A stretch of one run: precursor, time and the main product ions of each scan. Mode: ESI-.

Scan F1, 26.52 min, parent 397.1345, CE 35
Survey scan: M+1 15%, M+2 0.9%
{379.3070, 100},
{221.1268, 77},
{337.2614, 72},
{335.0876, 40},
{174.9596, 34},
{351.1505, 34},
{156.9308, 27},
{112.9002, 20},
{160.9696, 16},
{279.2162, 8},
{261.0583, 6},
{361.2263, 6},
{296.9883, 5},
{158.9036, 5},
{317.2870, 3},
{128.8862, 3},
{307.8723, 3},
{353.1781, 3}

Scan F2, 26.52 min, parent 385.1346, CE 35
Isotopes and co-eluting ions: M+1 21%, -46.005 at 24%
{339.2694, 100}

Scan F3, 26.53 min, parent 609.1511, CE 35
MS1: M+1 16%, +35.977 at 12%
{275.2100, 100},
{591.1964, 70},
{257.0887, 45},
{479.1724, 36},
{447.0262, 26},
{333.2271, 25},
{565.5303, 15},
{181.1166, 9},
{274.2586, 6},
{563.2032, 6},
{213.0730, 5},
{517.2778, 5},
{471.1575, 4},
{317.0231, 4},
{547.2829, 4},
{239.1972, 4},
{381.1697, 4},
{579.4581, 3}

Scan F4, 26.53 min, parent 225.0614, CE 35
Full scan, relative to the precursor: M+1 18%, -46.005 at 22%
{178.9450, 100},
{207.0141, 28},
{181.1357, 9},
{152.9691, 5},
{165.0539, 4},
{135.0356, 3},
{195.1688, 2}

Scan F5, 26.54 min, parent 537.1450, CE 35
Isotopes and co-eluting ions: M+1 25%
{329.2089, 100},
{490.8842, 54},
{269.1382, 21},
{501.3708, 14},
{493.3185, 10},
{167.0269, 8},
{519.3435, 7},
{333.2400, 4},
{451.4082, 4},
{389.4067, 4},
{441.2029, 4},
{370.4131, 3},
{275.1631, 3},
{417.2520, 3},
{311.2203, 3},
{518.3846, 3},
{337.1683, 2},
{239.2121, 2}

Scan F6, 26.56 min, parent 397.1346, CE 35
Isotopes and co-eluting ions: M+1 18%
{379.3047, 100},
{221.1198, 98},
{351.2510, 96},
{337.1714, 76},
{175.0443, 40},
{335.1975, 34},
{113.0029, 24},
{156.9214, 20},
{353.3233, 19},
{161.0432, 19},
{361.1605, 14},
{279.1952, 11},
{129.0399, 9},
{241.1035, 8},
{317.2327, 7},
{158.8597, 7},
{243.1721, 4},
{305.2173, 4}

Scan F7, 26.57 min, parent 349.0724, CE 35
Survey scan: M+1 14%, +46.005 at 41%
{168.9477, 100},
{124.9911, 41},
{303.0076, 24},
{179.0204, 17},
{112.9900, 13},
{143.0563, 13},
{216.0272, 12},
{330.8609, 9},
{118.8616, 9},
{215.1377, 9},
{160.9575, 7},
{305.1863, 6},
{217.0275, 5},
{287.2575, 5},
{275.0609, 4},
{257.0284, 4},
{233.0019, 4},
{259.1990, 3}

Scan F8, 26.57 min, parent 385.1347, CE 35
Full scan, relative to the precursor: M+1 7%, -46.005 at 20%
{339.1733, 100}

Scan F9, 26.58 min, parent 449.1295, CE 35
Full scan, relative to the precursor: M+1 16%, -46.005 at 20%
{403.1888, 100},
{405.1072, 14},
{361.1820, 10},
{431.0684, 6},
{271.1000, 6},
{208.9958, 3},
{293.1094, 3},
{332.3725, 3},
{388.9012, 3},
{306.8015, 3},
{299.0705, 2}

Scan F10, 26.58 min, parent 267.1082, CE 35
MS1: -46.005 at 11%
{221.0183, 100},
{223.0111, 34},
{249.0924, 20},
{120.9002, 11},
{179.0772, 7},
{137.0888, 6},
{220.0730, 5},
{238.8273, 4},
{175.1835, 4},
{153.1375, 4},
{182.0199, 4},
{160.8279, 4},
{181.0866, 4},
{235.0611, 3},
{202.8260, 3},
{206.9822, 3},
{113.0289, 3},
{132.9828, 3}

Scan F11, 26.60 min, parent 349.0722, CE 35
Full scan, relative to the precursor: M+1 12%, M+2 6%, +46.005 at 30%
{168.9781, 100},
{124.9580, 43},
{178.9731, 36},
{303.0800, 23},
{143.0364, 11},
{118.9317, 10},
{160.9751, 7},
{187.0987, 6},
{113.0237, 5},
{216.1970, 5},
{330.7798, 5},
{302.2486, 4},
{257.1390, 3},
{130.9850, 3},
{101.0348, 2}

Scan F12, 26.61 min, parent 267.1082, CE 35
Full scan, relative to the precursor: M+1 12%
{221.0888, 100},
{223.1735, 39},
{178.9157, 11},
{249.1519, 8},
{158.9529, 7},
{169.0329, 5},
{206.9568, 4},
{130.9055, 4},
{194.8914, 4},
{150.9054, 4},
{247.0354, 3},
{230.9371, 3},
{181.0717, 2},
{205.0979, 2}

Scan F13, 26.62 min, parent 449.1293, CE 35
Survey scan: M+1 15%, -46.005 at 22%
{403.2165, 100},
{361.2218, 15},
{405.0292, 6},
{357.0865, 4},
{317.3151, 4},
{364.8853, 4},
{431.2033, 4},
{309.0117, 4},
{389.0117, 3},
{191.1099, 3},
{163.0737, 2},
{351.3195, 2},
{430.1247, 2},
{333.2921, 2},
{129.0109, 2},
{221.1333, 2},
{348.9301, 2},
{343.2366, 2}

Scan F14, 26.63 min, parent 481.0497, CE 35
{463.0929, 100},
{397.2762, 67},
{415.2775, 34},
{353.3537, 17},
{462.0306, 13},
{445.0952, 12},
{429.1399, 11},
{385.1964, 11},
{369.1906, 10},
{309.1204, 8},
{396.4128, 7},
{435.1956, 7},
{283.1728, 6},
{265.2434, 6},
{352.7445, 6},
{381.1298, 5},
{253.1306, 5},
{196.9806, 5}

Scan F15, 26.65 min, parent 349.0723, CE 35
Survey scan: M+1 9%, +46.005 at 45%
{168.9641, 100},
{125.0304, 41},
{178.9812, 36},
{303.1971, 21},
{143.0017, 15},
{113.0364, 10},
{160.8629, 8},
{305.2088, 7},
{118.9124, 6},
{216.1225, 5},
{331.2264, 5},
{301.8766, 4},
{233.2025, 4},
{149.0325, 3},
{163.0428, 2},
{189.1718, 2},
{261.2842, 2},
{213.1203, 2}

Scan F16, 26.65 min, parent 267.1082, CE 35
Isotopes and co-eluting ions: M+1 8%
{221.0743, 100},
{223.0982, 23},
{249.0808, 15},
{206.9770, 7},
{237.1179, 7},
{179.1390, 6},
{193.0295, 5},
{153.0212, 5},
{235.2816, 5},
{205.2366, 4},
{195.1804, 3},
{145.1098, 3},
{151.0195, 3},
{225.8016, 3},
{238.2556, 3},
{231.2437, 3},
{146.9727, 2}

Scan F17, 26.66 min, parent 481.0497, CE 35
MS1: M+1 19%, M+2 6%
{463.0721, 100},
{397.2065, 65},
{415.2662, 31},
{353.2516, 23},
{462.1774, 17},
{369.1472, 14},
{429.2361, 13},
{445.0945, 11},
{447.1575, 11},
{385.1928, 9},
{435.1100, 9},
{371.2565, 8},
{253.1508, 8},
{437.2355, 7},
{419.0649, 6},
{341.1968, 6},
{414.3041, 5},
{309.2420, 5}

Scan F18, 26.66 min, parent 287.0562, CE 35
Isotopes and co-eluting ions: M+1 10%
{155.0319, 100},
{154.0797, 3}

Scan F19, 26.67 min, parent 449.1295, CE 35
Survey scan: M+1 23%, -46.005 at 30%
{403.2741, 100},
{361.1594, 7},
{404.9630, 5},
{208.9623, 3},
{333.3490, 3},
{271.2018, 2},
{241.0218, 2},
{431.4500, 2},
{332.2416, 2},
{351.3183, 2},
{317.1480, 2}

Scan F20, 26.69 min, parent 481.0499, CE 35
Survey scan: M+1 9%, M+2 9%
{463.0996, 100},
{397.1424, 56},
{415.1687, 26},
{353.2047, 19},
{462.4124, 18},
{385.1131, 13},
{447.1130, 12},
{445.1266, 11},
{429.1794, 9},
{369.1556, 8},
{253.0537, 7},
{327.1241, 7},
{435.1609, 7},
{437.2091, 6},
{396.0834, 6},
{265.1717, 6},
{414.4417, 6},
{371.2644, 6}

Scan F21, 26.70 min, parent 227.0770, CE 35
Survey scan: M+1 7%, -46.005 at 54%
{181.1013, 100},
{210.9674, 4}

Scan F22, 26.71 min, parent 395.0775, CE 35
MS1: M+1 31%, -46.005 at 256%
{377.1129, 100},
{351.3092, 91},
{349.0638, 69},
{215.0905, 59},
{265.1230, 43},
{241.1349, 39},
{233.2960, 34},
{231.1432, 32},
{383.1179, 31},
{372.1569, 25},
{184.8822, 24},
{267.1317, 24},
{262.1527, 23},
{295.1260, 23},
{221.1550, 21},
{335.2843, 17},
{327.2603, 16},
{311.1671, 16}

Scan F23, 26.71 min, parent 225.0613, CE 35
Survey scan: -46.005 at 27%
{179.0497, 100},
{207.0800, 43},
{180.9509, 15},
{137.0086, 8},
{128.9222, 5},
{162.8889, 4}

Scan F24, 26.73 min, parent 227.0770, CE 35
{180.9903, 100},
{211.1636, 3}

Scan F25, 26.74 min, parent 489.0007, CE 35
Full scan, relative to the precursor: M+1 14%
{409.0890, 100},
{309.2304, 10},
{320.9962, 3}

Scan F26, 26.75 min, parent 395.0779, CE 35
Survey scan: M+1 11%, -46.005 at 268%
{377.0780, 100},
{349.0829, 52},
{241.0747, 47},
{351.2254, 27},
{253.1820, 20},
{383.2023, 18},
{295.0801, 16},
{331.2305, 15},
{262.9341, 15},
{215.0162, 13},
{307.9922, 13},
{305.1875, 11},
{303.2874, 11},
{243.0013, 11},
{265.1777, 10},
{333.3310, 9},
{267.2220, 8},
{245.0746, 7}

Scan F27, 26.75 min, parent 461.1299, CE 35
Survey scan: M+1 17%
{417.2081, 100},
{443.2033, 18},
{285.1591, 13},
{345.2649, 8},
{161.0393, 2}

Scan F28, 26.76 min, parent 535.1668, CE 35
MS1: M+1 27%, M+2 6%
{517.2100, 100},
{447.1797, 34},
{491.2759, 31},
{345.0177, 30},
{471.2933, 27},
{472.3609, 26},
{178.8816, 26},
{499.2507, 15},
{417.4729, 13},
{191.1525, 12},
{195.0014, 12},
{459.2006, 11},
{309.0626, 11},
{473.4795, 10},
{449.1503, 10},
{489.8604, 9},
{173.0978, 9},
{503.0609, 9}

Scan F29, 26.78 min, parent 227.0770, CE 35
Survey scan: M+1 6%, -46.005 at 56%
{181.0094, 100}

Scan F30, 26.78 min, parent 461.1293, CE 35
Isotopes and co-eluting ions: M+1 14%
{417.1965, 100},
{443.2274, 20},
{285.1015, 15},
{345.1797, 4},
{161.0121, 3}

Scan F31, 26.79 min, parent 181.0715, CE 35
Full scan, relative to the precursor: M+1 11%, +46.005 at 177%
{163.0217, 100},
{118.9256, 44},
{100.9445, 41},
{88.8915, 28},
{130.9681, 20},
{142.9243, 13},
{148.9699, 10},
{112.9894, 9},
{71.0204, 8},
{161.0048, 7},
{115.0567, 5},
{84.9736, 4},
{136.9790, 4},
{58.9445, 3},
{86.9847, 3}

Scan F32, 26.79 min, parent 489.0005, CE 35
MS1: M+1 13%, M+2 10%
{409.0551, 100},
{309.1651, 10},
{240.9568, 2}

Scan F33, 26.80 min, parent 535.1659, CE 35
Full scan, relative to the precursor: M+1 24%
{517.3040, 100},
{471.3929, 34},
{179.0449, 26},
{475.1819, 25},
{345.3244, 21},
{491.1718, 19},
{174.9374, 18},
{359.1266, 16},
{503.3837, 15},
{499.1959, 15},
{419.3467, 14},
{417.2764, 14},
{472.3274, 10},
{447.1216, 9},
{164.0457, 8},
{337.1910, 8},
{385.0546, 8},
{164.9763, 7}

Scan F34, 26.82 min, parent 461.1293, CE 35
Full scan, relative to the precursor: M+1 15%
{417.2061, 100},
{443.2022, 19},
{285.0749, 13},
{160.9622, 3}

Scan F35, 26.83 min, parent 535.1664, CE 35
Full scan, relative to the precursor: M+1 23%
{517.2542, 100},
{475.2688, 71},
{174.9671, 36},
{489.1193, 34},
{179.1159, 32},
{471.2245, 31},
{499.3874, 30},
{345.2838, 29},
{432.1016, 27},
{171.0644, 26},
{192.9698, 25},
{472.4613, 25},
{491.2238, 22},
{421.1843, 19},
{513.0471, 18},
{156.9014, 16},
{461.3127, 16},
{502.7209, 15}

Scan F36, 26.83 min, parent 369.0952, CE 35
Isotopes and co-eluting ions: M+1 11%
{207.0296, 100},
{162.9707, 16},
{161.0592, 8}

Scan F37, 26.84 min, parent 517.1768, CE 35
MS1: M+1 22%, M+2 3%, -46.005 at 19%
{471.2988, 100},
{498.9481, 8},
{481.5023, 4},
{369.1655, 3},
{283.3447, 3},
{292.8319, 3},
{433.2155, 2},
{346.9947, 2},
{499.6702, 2},
{332.1196, 2},
{473.1005, 2}

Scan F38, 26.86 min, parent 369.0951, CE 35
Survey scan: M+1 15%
{207.0914, 100},
{163.1100, 14},
{160.9834, 8}

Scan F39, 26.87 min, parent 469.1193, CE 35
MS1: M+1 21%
{423.1099, 100},
{341.2722, 23},
{425.2470, 22},
{451.1772, 7},
{306.8063, 4},
{440.6699, 3},
{377.0334, 3},
{428.8548, 3},
{179.0806, 3},
{409.3410, 3},
{383.1104, 2},
{343.1407, 2},
{277.3178, 2}

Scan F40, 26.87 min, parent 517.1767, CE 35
{471.3414, 100},
{473.2292, 13},
{507.7451, 11},
{499.2908, 10},
{453.3193, 9},
{419.3359, 7},
{427.2648, 5},
{320.7850, 3},
{395.3554, 3},
{446.4753, 2},
{481.1596, 2},
{425.2318, 2},
{429.2581, 2}

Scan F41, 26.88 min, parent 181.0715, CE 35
{163.0763, 100},
{100.9202, 40},
{118.9304, 35},
{88.9854, 29},
{130.9005, 14},
{143.0050, 12},
{148.9748, 11},
{112.9381, 10},
{160.9931, 8},
{58.9056, 6},
{70.9149, 5},
{114.9753, 5},
{84.9969, 4},
{125.0544, 2},
{137.0350, 2},
{72.9538, 2}

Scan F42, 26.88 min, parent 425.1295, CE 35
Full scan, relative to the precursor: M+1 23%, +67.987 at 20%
{383.1640, 100},
{365.1574, 78},
{321.2654, 14},
{407.1714, 9},
{157.0439, 7},
{361.1581, 3},
{262.9318, 2},
{389.1426, 2},
{379.2137, 2}

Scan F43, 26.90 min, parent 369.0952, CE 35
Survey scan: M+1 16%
{207.0582, 100},
{163.0894, 15},
{161.0450, 7}

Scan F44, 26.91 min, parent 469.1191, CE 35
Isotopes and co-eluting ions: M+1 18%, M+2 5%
{423.2008, 100},
{425.1511, 32},
{341.2728, 26},
{451.2131, 14},
{307.0276, 6},
{432.3647, 4},
{145.0816, 4},
{410.9598, 4},
{371.1879, 3},
{449.4712, 3},
{406.3444, 2},
{382.7122, 2},
{445.5384, 2},
{381.3160, 2}

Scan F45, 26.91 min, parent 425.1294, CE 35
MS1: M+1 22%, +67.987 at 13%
{383.2071, 100},
{365.2541, 94},
{321.2882, 18},
{407.1819, 11},
{207.1055, 4},
{379.4209, 3},
{157.0317, 3},
{347.1491, 3}

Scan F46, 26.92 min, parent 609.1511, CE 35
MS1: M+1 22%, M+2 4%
{591.3427, 100},
{275.1287, 92},
{257.0923, 77},
{479.3359, 48},
{447.1720, 33},
{333.1883, 24},
{495.3043, 17},
{181.1282, 14},
{256.3173, 14},
{590.2498, 13},
{367.2098, 9},
{213.2286, 7},
{478.7291, 7},
{437.2394, 4},
{573.3788, 4},
{317.2226, 3},
{565.2991, 3},
{281.1849, 2}

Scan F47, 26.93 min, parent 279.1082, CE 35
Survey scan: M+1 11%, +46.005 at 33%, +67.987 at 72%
{119.0052, 100},
{112.9633, 67},
{88.8897, 58},
{100.9273, 48},
{142.9967, 37},
{261.2003, 27},
{232.9622, 24},
{160.8047, 20},
{179.0289, 20},
{235.0308, 15},
{116.9651, 12},
{86.9175, 10},
{124.9488, 6},
{148.9418, 4},
{264.2740, 4},
{84.9519, 4},
{115.0206, 3},
{145.0152, 3}

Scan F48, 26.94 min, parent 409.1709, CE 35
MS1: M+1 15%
{178.9582, 100},
{363.0995, 94},
{241.0597, 63},
{154.9532, 10},
{143.0210, 10},
{391.1552, 7},
{279.1924, 6},
{329.2809, 5},
{211.0100, 5},
{361.3902, 5},
{160.8889, 5},
{365.2973, 5},
{229.0786, 5},
{345.1484, 5},
{234.7888, 4},
{372.9314, 4},
{364.0833, 3},
{327.2264, 3}

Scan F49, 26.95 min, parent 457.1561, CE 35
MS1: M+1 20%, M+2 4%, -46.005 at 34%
{411.1938, 100},
{394.9756, 5},
{369.1992, 4},
{365.2167, 4},
{420.9348, 3},
{438.9294, 3}

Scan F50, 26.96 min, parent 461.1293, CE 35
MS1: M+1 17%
{417.2294, 100},
{418.2454, 33},
{443.2680, 18},
{285.0758, 13},
{444.2926, 7},
{161.0042, 4},
{286.2676, 3}

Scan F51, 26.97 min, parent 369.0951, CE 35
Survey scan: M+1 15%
{208.0327, 100},
{206.9868, 94},
{163.0348, 15},
{163.9439, 14},
{162.1426, 6},
{161.1023, 5}

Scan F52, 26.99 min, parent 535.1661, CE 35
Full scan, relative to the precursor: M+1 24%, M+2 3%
{329.1924, 100},
{490.9791, 54},
{519.2403, 8},
{269.1564, 7},
{166.9086, 6},
{490.2386, 4},
{492.9948, 4},
{375.1290, 3},
{369.2271, 2},
{370.7673, 2},
{477.1953, 2},
{483.3974, 2}

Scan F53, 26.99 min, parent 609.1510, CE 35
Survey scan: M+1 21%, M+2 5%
{275.1763, 100},
{591.2446, 82},
{257.0450, 68},
{479.2698, 41},
{447.2231, 35},
{333.1531, 21},
{592.3124, 17},
{276.1848, 17},
{213.0843, 10},
{181.0312, 9},
{480.2786, 8},
{495.2701, 8},
{258.1552, 7},
{448.1630, 6},
{367.2328, 6},
{334.2063, 5},
{214.1499, 3},
{429.1373, 2}

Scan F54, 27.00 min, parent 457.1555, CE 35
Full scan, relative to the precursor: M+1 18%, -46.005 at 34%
{411.1916, 100},
{365.2186, 4},
{211.1348, 3},
{439.2118, 3}

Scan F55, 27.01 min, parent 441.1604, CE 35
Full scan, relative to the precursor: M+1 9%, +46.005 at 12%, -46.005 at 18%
{395.2007, 100},
{397.3620, 6},
{311.2401, 5}

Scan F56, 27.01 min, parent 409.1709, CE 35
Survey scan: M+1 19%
{363.1480, 100},
{179.0153, 66},
{241.0556, 55},
{361.3492, 7},
{211.0899, 7},
{365.3121, 6},
{161.0427, 6},
{276.9407, 5},
{391.0322, 5},
{373.2545, 5},
{317.1975, 4},
{309.0651, 3},
{142.9481, 3},
{268.9383, 3},
{337.0817, 3},
{251.0089, 2},
{164.9039, 2}

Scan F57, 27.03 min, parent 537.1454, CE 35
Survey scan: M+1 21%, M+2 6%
{329.1558, 100},
{490.9614, 45},
{167.0923, 11},
{269.0858, 7},
{519.5041, 2}

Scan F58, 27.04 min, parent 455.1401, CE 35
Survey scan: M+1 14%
{411.2932, 100},
{339.2076, 26},
{409.1608, 25},
{369.1929, 9},
{437.0396, 6},
{355.2151, 4},
{341.1150, 4},
{381.3014, 3},
{333.3610, 3},
{234.7570, 3},
{160.1040, 3},
{293.0539, 2}

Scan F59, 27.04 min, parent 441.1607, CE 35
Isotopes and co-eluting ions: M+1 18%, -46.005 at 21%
{395.2197, 100},
{397.3468, 4},
{311.2327, 4}

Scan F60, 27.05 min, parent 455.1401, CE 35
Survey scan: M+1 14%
{411.2240, 100},
{413.1244, 6},
{369.2198, 4},
{439.2970, 3},
{365.1237, 2}

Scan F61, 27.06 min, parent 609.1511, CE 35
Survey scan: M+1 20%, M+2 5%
{275.1028, 100},
{591.2137, 75},
{257.0800, 63},
{479.1858, 31},
{447.1323, 21},
{592.2684, 20},
{495.2416, 17},
{333.1259, 15},
{181.0548, 12},
{480.2234, 10},
{213.0984, 10},
{276.1566, 9},
{367.2762, 6},
{258.1116, 6},
{448.1113, 5},
{478.2025, 5},
{565.5671, 4},
{437.1570, 4}

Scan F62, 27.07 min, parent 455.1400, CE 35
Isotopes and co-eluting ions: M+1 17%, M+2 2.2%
{411.2220, 100},
{339.2719, 19},
{409.2409, 6},
{437.3039, 5},
{369.2301, 5},
{293.2203, 5},
{383.0633, 3},
{192.9085, 2}

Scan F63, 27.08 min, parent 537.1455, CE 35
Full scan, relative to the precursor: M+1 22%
{329.1934, 100},
{490.9719, 53},
{167.0777, 7},
{269.1708, 3},
{490.1631, 2}

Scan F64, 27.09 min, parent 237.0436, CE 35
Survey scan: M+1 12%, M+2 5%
{136.9020, 100},
{190.9592, 4},
{74.8961, 3},
{219.0621, 3},
{221.0768, 3},
{175.0695, 2}

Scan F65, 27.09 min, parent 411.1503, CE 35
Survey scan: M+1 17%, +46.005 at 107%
{369.2571, 100},
{351.2602, 32},
{365.2670, 11},
{207.1402, 3}

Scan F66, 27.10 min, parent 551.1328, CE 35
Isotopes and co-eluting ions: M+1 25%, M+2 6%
{421.1791, 100},
{333.0667, 77},
{533.1447, 14},
{515.3256, 6},
{170.9861, 6},
{259.0953, 3},
{507.1294, 2}

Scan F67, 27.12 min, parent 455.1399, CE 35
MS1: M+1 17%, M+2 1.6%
{411.2547, 100},
{339.3231, 9},
{437.1898, 3},
{409.3468, 2}

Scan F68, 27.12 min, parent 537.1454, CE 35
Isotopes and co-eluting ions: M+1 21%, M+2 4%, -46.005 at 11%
{329.1002, 100},
{490.8477, 45},
{167.0330, 10},
{493.0664, 10},
{519.1249, 7},
{209.2427, 4},
{239.1133, 3},
{430.8589, 3}

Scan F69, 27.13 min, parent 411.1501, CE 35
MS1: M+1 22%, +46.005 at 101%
{369.1797, 100},
{351.1464, 30},
{365.1938, 5}

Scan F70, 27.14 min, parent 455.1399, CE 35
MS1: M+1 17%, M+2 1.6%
{412.1728, 100},
{410.1625, 8},
{370.0125, 4},
{364.0847, 3},
{437.3552, 3},
{339.6805, 3},
{349.2564, 2},
{324.2870, 2}

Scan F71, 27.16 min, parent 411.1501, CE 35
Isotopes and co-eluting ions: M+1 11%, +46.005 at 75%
{369.2735, 100},
{351.2163, 32},
{365.2424, 5},
{207.1573, 2}

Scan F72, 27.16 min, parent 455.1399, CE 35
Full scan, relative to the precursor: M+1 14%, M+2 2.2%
{412.2154, 100},
{410.1693, 11},
{340.3276, 6},
{368.1358, 4},
{356.1534, 3},
{420.1216, 3},
{437.9991, 2},
{339.2192, 2}

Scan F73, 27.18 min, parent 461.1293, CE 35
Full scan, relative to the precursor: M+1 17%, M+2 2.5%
{417.2135, 100},
{443.2621, 20},
{285.1429, 12},
{161.0858, 4}

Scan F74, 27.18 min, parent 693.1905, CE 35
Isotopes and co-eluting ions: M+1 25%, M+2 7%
{341.2169, 100},
{675.1317, 50},
{351.1293, 43},
{674.0375, 42},
{421.1129, 29},
{647.0020, 25},
{514.4055, 19},
{531.2543, 19},
{605.1375, 19},
{577.3077, 18},
{485.4258, 15},
{648.8166, 13},
{408.9512, 13},
{455.0833, 12},
{523.3044, 10},
{459.3264, 9},
{434.2128, 8},
{447.5079, 8}

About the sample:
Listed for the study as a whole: Petroselinum crispum, blank sample
Mass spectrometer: LTQ-FT (Thermo Fisher Scientific)
Run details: tissue: root; organism: Petroselinum crispum; treatment: cultivation shelf grown, 15N labeled; cultivar: Paramount
Project: LC-MS analysis of parsley
